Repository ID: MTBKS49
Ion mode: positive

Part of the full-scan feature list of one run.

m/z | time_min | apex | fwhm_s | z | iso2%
638.436 | 14.49 | 3.3e1 | 4 | - | -
186.978 | 14.49 | 3.2e1 | 18 | - | -
779.533 | 14.50 | 7.1e1 | 32 | - | -
487.211 | 14.50 | 3.7e1 | 6 | - | -
752.490 | 14.50 | 3.1e1 | 13 | - | -
570.501 | 14.50 | 2.3e1 | 4 | - | -
263.234 | 14.51 | 5.4e1 | 5 | - | -
758.452 | 14.51 | 2.7e1 | 7 | - | -
507.175 | 14.53 | 5.4e1 | 30 | - | -
605.109 | 14.53 | 5.0e1 | 17 | - | -
507.169 | 14.54 | 4.9e1 | 4 | - | -
757.447 | 14.54 | 2.6e1 | 7 | - | -
707.450 | 14.54 | 2.5e1 | 4 | - | -
257.264 | 14.55 | 8.4e1 | 7 | - | -
649.405 | 14.55 | 3.2e1 | 4 | - | -
186.982 | 14.55 | 2.7e1 | 5 | - | -
656.413 | 14.56 | 3.9e1 | 3 | - | -
383.248 | 14.56 | 3.7e1 | 4 | - | -
672.416 | 14.56 | 3.5e1 | 4 | - | -
391.273 | 14.57 | 3.8e1 | 7 | - | -
638.426 | 14.57 | 3.3e1 | 6 | - | -
601.417 | 14.58 | 9.5e1 | 5 | 1 | -
633.410 | 14.58 | 7.5e1 | 15 | 1 | -
619.418 | 14.58 | 3.0e1 | 5 | - | -
177.052 | 14.59 | 8.0e1 | 91 | - | -
583.407 | 14.59 | 6.2e1 | 10 | - | -
631.388 | 14.59 | 3.8e1 | 13 | - | -
382.237 | 14.59 | 3.1e1 | 6 | - | -
367.256 | 14.59 | 3.1e1 | 9 | - | -
117.963 | 14.59 | 2.9e1 | 6 | - | -
450.267 | 14.60 | 5.1e1 | 11 | - | -
656.427 | 14.60 | 4.6e1 | 7 | - | -
472.237 | 14.60 | 3.7e1 | 6 | - | -
245.876 | 14.60 | 3.6e1 | 12 | - | -
381.231 | 14.60 | 3.6e1 | 4 | - | -
649.395 | 14.60 | 2.7e1 | 4 | - | -
607.106 | 14.60 | 2.6e1 | 5 | - | -
108.905 | 14.60 | 2.5e1 | 9 | - | -
365.242 | 14.60 | 2.4e1 | 7 | - | -
639.415 | 14.60 | 3.5e1 | 6 | - | -
